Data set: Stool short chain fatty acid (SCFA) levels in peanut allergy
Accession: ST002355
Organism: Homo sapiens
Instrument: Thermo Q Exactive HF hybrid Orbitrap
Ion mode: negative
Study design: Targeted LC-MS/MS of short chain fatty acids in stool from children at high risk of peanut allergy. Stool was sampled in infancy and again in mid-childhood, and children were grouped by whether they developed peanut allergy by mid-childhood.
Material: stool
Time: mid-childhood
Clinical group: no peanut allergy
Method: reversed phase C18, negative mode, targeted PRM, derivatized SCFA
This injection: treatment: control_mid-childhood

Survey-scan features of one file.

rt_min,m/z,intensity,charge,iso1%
5.69,197.0262,8.8e4,-,-
5.72,152.0456,4.3e4,-,-
5.73,295.9646,8.5e4,-,-
5.73,305.0036,2.6e4,-,-
5.73,153.0519,6.3e4,-,-
5.74,313.0733,4.6e4,-,-
5.74,199.0758,4.3e4,-,-
5.74,243.0814,4.8e5,-,-
5.74,212.9789,9.6e4,-,-
5.74,310.0627,4.3e4,-,-
5.74,312.0665,4.2e4,-,-
5.74,296.9723,3.7e4,-,-
5.74,150.0188,2.9e4,-,-
5.74,477.9738,2.8e4,-,-
5.75,409.9863,2.0e5,1,13
5.75,341.9986,1.8e5,-,-
5.75,431.1363,3.8e4,-,-
5.75,310.0549,2.8e4,-,-
5.76,197.0753,4.7e7,1,9
5.76,311.0691,3.7e6,1,12
5.76,233.0525,1.8e6,1,9
5.76,198.0726,5.0e5,-,-
5.76,196.0692,4.6e5,-,-
5.76,260.0718,3.7e5,1,11
5.76,265.0636,1.9e5,-,-
5.76,395.1594,1.7e5,-,-
5.76,178.9772,8.6e4,-,-
5.76,295.0435,6.2e4,-,-
5.76,287.1080,5.6e4,-,-
5.76,232.7639,4.5e4,-,-
5.76,324.1204,3.2e4,-,-
5.76,474.9548,2.7e4,-,-
5.76,392.1409,2.0e5,1,21
5.76,293.9670,1.3e5,1,13
5.76,295.0530,9.6e4,-,-
5.76,153.0519,8.9e4,-,-
5.76,236.0529,5.8e4,-,-
5.76,168.9887,4.9e4,-,-
5.76,327.1393,3.9e4,-,-
5.76,293.9537,3.2e4,-,-
5.76,240.0626,2.6e5,-,-
5.76,178.0251,1.0e5,-,-
5.76,154.0693,6.1e4,-,-
5.76,428.1174,5.5e4,-,-
5.76,244.0847,4.8e4,-,-
5.76,292.0249,3.6e4,-,-
5.76,153.0630,3.4e4,-,-
5.77,262.0447,1.2e5,-,-
5.77,338.9797,1.2e5,-,-
5.77,152.0456,1.2e5,-,-
5.77,292.9459,5.8e4,-,-
5.77,285.0924,2.8e4,-,-
5.77,194.0568,3.3e7,1,9
5.77,230.0337,1.2e6,-,-
5.77,232.0307,4.3e5,1,10
5.77,195.0539,3.3e5,1,10
5.77,309.0536,3.0e5,-,-
5.77,257.0529,2.3e5,1,9
5.77,294.9745,7.2e4,-,-
5.77,151.0504,7.0e4,-,-
5.77,284.0891,5.0e4,-,-
5.77,230.7662,4.0e4,-,-
5.77,295.9824,3.9e4,-,-
5.77,176.0459,3.5e4,-,-
5.77,396.1629,2.9e4,-,-
5.77,234.0495,2.6e4,-,-
5.78,406.9674,1.2e5,-,-
5.78,290.9481,8.7e4,-,-
5.78,170.9436,6.9e4,-,-
5.78,303.9957,4.2e4,-,-
5.78,300.9768,3.4e4,-,-
5.78,254.9171,2.9e4,-,-
5.78,203.3272,2.8e4,-,-
5.78,197.0245,1.6e5,-,-
5.78,389.1221,7.1e4,-,-
5.78,299.0013,6.2e4,-,-
5.78,291.9560,3.8e4,-,-
5.78,300.9968,2.7e4,-,-
5.79,152.0457,1.0e5,-,-
5.79,301.9847,2.7e4,-,-
5.79,308.0503,2.6e6,-,-
5.79,231.0371,1.0e5,-,-
5.79,178.9772,8.6e4,-,-
5.79,197.0428,5.4e4,-,-
5.79,179.9357,3.5e4,-,-
5.79,171.0656,3.4e4,-,-
5.79,241.0660,2.8e4,-,-
5.80,194.0096,2.6e5,1,9
5.80,292.0343,6.6e4,-,-
5.80,234.7614,3.7e4,-,-
5.80,330.0947,2.7e4,-,-
5.81,194.1054,1.6e5,-,-
5.81,196.0623,1.5e5,-,-
5.81,196.0631,7.8e4,-,-
5.82,153.0520,3.2e4,-,-
5.83,454.2579,4.0e4,-,-
5.86,305.0644,3.7e4,-,-
5.88,197.9018,3.5e4,-,-
5.90,252.0991,7.8e4,-,-
5.92,197.9020,3.8e4,-,-
5.94,164.9468,1.0e5,-,-
6.09,197.9227,3.0e4,-,-
6.11,233.9537,1.3e5,1,8
6.11,266.0786,5.4e4,1,14
6.15,353.1471,6.0e4,1,18
6.20,226.9660,5.8e4,-,-
6.21,321.1142,4.1e4,1,13
6.21,419.0131,2.9e4,1,13
6.26,257.0682,1.5e5,1,13
6.26,371.0613,8.3e4,1,19
6.33,284.1416,2.8e4,1,13
6.34,287.0789,2.9e4,-,-
6.47,292.0579,9.6e4,1,14
6.53,197.9628,1.7e5,-,-
6.56,291.1103,4.3e4,-,-
6.57,405.1033,3.6e4,1,20
6.62,238.0833,3.0e4,1,13
6.64,249.9639,4.7e4,-,-
6.64,362.1000,3.5e4,1,15
6.64,430.0873,5.1e4,1,21
6.64,316.0942,3.2e4,1,19
6.71,432.2370,8.3e4,1,20
6.71,386.2317,5.7e4,1,19
6.71,234.0521,6.9e4,1,10
6.78,292.1307,2.7e4,-,-
6.79,187.0971,7.2e4,1,11
6.86,320.0503,3.4e4,1,14
6.87,206.0569,1.6e5,1,11
6.87,325.1178,4.1e4,1,13
6.88,213.1588,3.0e5,-,-
6.89,213.0471,2.1e5,-,-
6.90,494.0018,3.2e4,-,-
6.90,347.9981,3.1e4,-,-
6.90,301.1204,2.7e4,-,-
6.91,427.2158,4.2e5,1,15
6.91,309.9951,2.1e5,1,11
6.91,157.0111,7.4e4,-,-
6.91,226.9659,7.0e4,-,-
6.91,158.0815,3.8e4,-,-
6.91,331.0402,3.7e4,-,-
6.91,313.0007,3.6e4,-,-
6.91,488.1300,3.2e4,-,-
6.91,482.1281,2.8e4,-,-
6.92,213.1037,7.0e7,1,9
6.92,327.0973,5.2e6,1,12
6.92,249.0809,3.0e6,1,10
6.92,259.1098,6.9e5,1,12
6.92,276.0999,5.9e5,1,11
6.92,281.0917,2.8e5,1,12
6.92,426.0146,2.3e5,1,12
6.92,358.0270,2.0e5,1,12
6.92,326.0910,1.6e5,-,-
6.92,311.0813,1.1e5,-,-
6.92,463.1928,1.1e5,1,17
6.92,315.0296,7.5e4,-,-
6.92,311.0029,6.3e4,-,-
6.92,313.9903,3.7e4,-,-
6.92,153.0519,3.6e4,-,-
6.92,232.7637,3.3e4,-,-
6.92,230.7660,2.8e4,-,-
6.92,214.1010,7.5e5,1,8
6.92,303.1361,8.0e4,1,23
6.92,324.0840,7.9e4,-,-
6.92,311.0719,6.6e4,-,-
6.92,343.1674,5.6e4,-,-
6.92,320.0238,4.8e4,-,-
6.92,250.0716,4.0e4,-,-
6.92,250.0780,3.7e4,-,-
6.92,294.9535,3.5e4,-,-
6.92,345.1830,3.1e4,-,-
6.93,212.0978,1.9e6,-,-
6.93,248.0747,8.1e4,-,-
6.93,328.0945,7.4e4,-,-
6.93,170.0976,4.5e4,-,-
6.93,321.0317,3.8e4,-,-
6.93,317.0250,3.7e4,-,-
6.93,480.1276,3.0e4,-,-
6.93,322.0221,2.7e4,-,-
6.93,170.9435,6.3e4,-,-
6.94,422.1848,1.0e5,-,-
6.94,458.1614,4.1e4,-,-
6.95,227.0924,6.0e4,-,-
6.96,213.0502,1.7e5,-,-
6.96,276.0603,9.5e4,1,16
6.96,208.0725,2.1e7,1,10
6.96,417.1534,4.0e4,1,27
6.97,244.0494,8.1e5,1,10
6.97,209.0698,2.3e5,1,11
6.97,254.0783,1.5e5,1,14
6.97,352.9956,6.1e4,-,-
6.97,271.0687,1.8e5,1,13
6.97,164.9562,1.1e5,-,-
6.97,323.0633,2.9e4,-,-
6.98,322.0659,2.1e6,1,12
6.98,198.9360,1.4e5,-,-
6.98,304.9636,1.1e5,1,13
6.98,420.9832,7.3e4,1,18
6.98,306.0499,3.3e4,-,-
6.99,208.1270,5.3e4,1,15
7.00,164.9563,1.0e5,-,-
